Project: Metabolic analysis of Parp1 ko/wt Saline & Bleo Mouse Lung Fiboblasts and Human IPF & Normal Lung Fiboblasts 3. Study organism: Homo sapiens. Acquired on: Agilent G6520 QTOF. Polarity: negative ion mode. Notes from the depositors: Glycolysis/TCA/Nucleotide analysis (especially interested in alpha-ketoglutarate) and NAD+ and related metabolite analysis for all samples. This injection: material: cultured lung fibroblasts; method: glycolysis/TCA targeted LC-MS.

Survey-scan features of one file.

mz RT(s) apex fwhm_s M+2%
331.263 244 7.4e4 22 -
297.278 245 8.0e3 25 -
310.282 246 8.7e3 23 -
89.024 246 6.9e3 66 -
507.295 247 7.6e3 19 -
721.324 247 5.0e3 38 -
311.158 247 3.6e3 36 -
327.232 248 2.9e5 22 -
295.264 248 5.6e3 25 -
329.247 249 1.5e5 22 -
463.324 249 9.0e3 23 -
379.250 249 4.3e3 24 -
363.210 250 9.3e3 21 -
365.218 250 6.6e3 23 -
307.263 253 2.7e4 24 -
509.310 253 3.8e3 22 -
310.147 254 1.5e4 51 -
283.264 255 8.5e5 25 2
305.247 257 8.0e4 23 -
303.233 258 5.4e5 22 -
339.208 258 9.7e3 23 -
317.225 258 4.2e3 22 -
483.295 259 1.0e4 22 -
461.310 260 1.1e4 24 -
281.248 262 1.0e6 23 -
911.562 263 1.7e4 26 -
907.532 263 4.8e3 24 -
201.022 264 5.6e4 16 6
909.548 264 2.3e4 26 -
867.537 264 5.0e3 25 -
377.235 264 4.0e3 23 -
881.517 265 7.7e4 22 -
301.216 265 4.8e4 21 -
269.248 265 2.3e4 23 -
121.064 265 4.1e3 16 -
914.581 265 3.8e3 25 13
885.550 267 4.5e5 24 18
883.532 267 9.5e4 22 -
869.551 267 6.5e3 24 97
882.521 268 4.2e4 22 -
913.576 268 7.7e3 26 -
459.295 268 6.1e3 20 -
843.537 268 4.0e3 24 -
279.233 270 4.8e5 20 -
888.561 270 2.2e4 26 6
1176.235 270 4.9e3 22 -
857.517 271 1.1e5 22 -
267.232 271 1.0e4 22 -
255.232 272 1.8e6 20 2
351.220 272 8.0e3 21 16
435.295 273 1.3e4 21 -
277.216 274 3.1e4 19 -
861.547 274 2.3e4 24 -
855.500 274 5.8e3 22 -
835.531 276 2.3e4 23 -
833.517 276 2.3e4 21 -
253.217 278 3.1e5 18 -
807.501 279 3.9e3 24 -
130.086 280 9.7e4 58 -
187.006 280 5.6e3 13 -
241.216 281 1.8e4 21 -
251.201 281 6.1e3 20 -
343.227 282 6.0e4 19 -
347.258 282 1.4e4 19 8
249.185 283 4.3e3 20 -
345.242 284 2.4e4 21 -
557.285 284 1.2e4 20 -
379.204 285 4.4e3 16 -
555.271 287 4.0e4 21 -
511.301 287 1.1e4 24 -
227.201 288 9.8e4 21 2
509.287 288 3.8e4 23 -
172.991 290 6.5e4 16 7
531.271 290 1.1e4 23 -
323.256 290 5.0e3 24 -
357.204 292 1.1e4 23 -
157.036 292 5.7e3 44 -
508.275 292 5.0e3 24 -
321.240 293 3.4e4 23 -
225.185 293 1.1e4 23 -
319.227 294 4.7e5 23 -
355.203 295 3.0e4 24 -
507.271 297 1.8e4 24 -
483.271 298 5.9e4 25 -
223.169 298 4.2e3 24 -
321.043 300 1.1e4 15 -
353.188 300 4.5e3 22 -
317.211 301 5.8e4 23 -
299.257 303 8.6e3 26 -
481.256 305 8.4e3 27 -
213.185 305 6.9e3 28 -
125.018 305 4.2e3 36 -
88.040 306 6.3e3 65 -
179.055 307 6.6e4 84 -
377.084 307 8.8e3 171 36
335.222 307 5.2e3 27 -
299.201 308 7.0e3 22 -
241.196 309 4.6e3 14 -
295.227 310 5.4e4 27 -
239.076 312 2.7e4 80 -
199.169 312 2.6e4 26 -
297.241 312 5.4e3 33 -
296.134 312 4.0e3 45 -
331.204 313 4.5e3 27 -
188.985 314 3.7e4 16 6
180.059 317 5.3e3 86 -
116.071 319 3.4e4 53 -
293.180 319 8.9e3 11 -
291.169 320 6.9e3 31 -
161.045 320 4.2e3 132 -
293.177 322 9.9e3 27 -
244.137 323 9.9e3 28 -
196.074 326 8.6e3 57 -
277.179 326 4.7e3 30 -
682.589 328 5.4e3 125 -
280.225 329 3.9e3 19 -
146.081 330 2.7e4 62 -
387.166 330 1.0e4 34 -
220.118 331 2.7e4 58 -
59.014 332 8.4e3 124 -
171.138 333 6.6e3 46 -
153.018 334 2.4e4 19 -
114.055 341 1.2e4 53 -
373.173 341 5.9e3 38 -
318.105 341 3.8e3 28 -
710.278 346 5.4e3 61 -
165.074 350 4.9e3 43 -
421.173 353 6.9e3 45 6
164.071 354 4.5e4 43 -
387.178 359 3.7e3 11 -
460.184 362 3.7e3 30 -
316.116 363 8.9e4 83 -
203.082 366 2.0e4 36 -
148.043 368 1.1e4 54 -
282.084 369 1.8e4 64 -
573.217 369 3.8e3 68 -
242.079 370 6.8e4 93 -
405.145 370 4.2e3 47 -
293.074 373 4.3e3 96 -
318.099 375 4.2e3 37 -
317.119 377 1.1e4 83 -
292.071 378 3.6e4 102 -
806.271 378 3.8e3 80 -
248.972 380 8.0e3 162 -
294.069 381 1.3e4 99 -
157.123 383 8.9e3 55 -
212.002 384 3.8e4 19 7
684.600 385 5.5e3 127 -
171.006 385 5.0e3 83 -
549.173 385 4.5e3 79 -
318.100 392 4.1e3 6 -
318.097 396 4.2e3 22 -
222.134 399 5.2e3 138 -
345.142 401 1.1e4 36 -
130.051 410 5.0e3 70 -
243.077 410 4.5e3 6 -
451.089 419 6.0e3 66 -
392.133 420 1.4e4 35 -
143.107 422 5.6e3 49 -
136.033 426 1.9e4 46 -
135.031 429 2.8e5 47 -
379.247 431 4.8e3 48 -
599.318 433 4.6e4 28 7
620.290 439 9.1e3 28 11
243.047 439 8.7e3 22 6
137.026 440 4.4e3 19 -
329.190 441 2.7e4 26 9
175.042 442 7.2e3 274 -
619.287 443 2.9e4 27 -
213.113 444 8.1e3 24 -
597.302 445 9.1e3 29 -
414.212 452 1.5e4 19 9
571.287 456 1.6e4 33 -
387.193 459 2.3e4 41 -
351.217 460 9.4e4 33 -
333.206 460 1.2e4 35 -
315.194 461 1.1e4 30 -
389.193 461 9.2e3 41 -
388.196 462 5.2e3 39 -
353.230 463 7.6e3 43 -
171.102 464 3.6e3 43 -
173.093 467 4.9e3 86 -
207.069 469 6.0e3 267 -
862.558 471 4.2e3 38 -
182.012 473 4.8e3 34 -
864.573 474 5.6e3 32 -
832.511 477 1.1e4 24 -
834.528 479 2.5e5 25 -
836.542 479 2.1e5 23 -
833.515 481 5.4e3 25 -
810.528 484 3.8e5 21 -
838.558 484 1.5e5 22 17
866.589 484 4.7e3 29 -
824.543 485 3.7e3 40 -
808.510 488 2.8e4 20 -
812.541 489 1.5e5 22 -
806.496 489 2.5e4 20 -
842.589 489 1.2e4 24 -
115.076 490 5.0e3 41 -
796.520 490 3.7e3 22 -
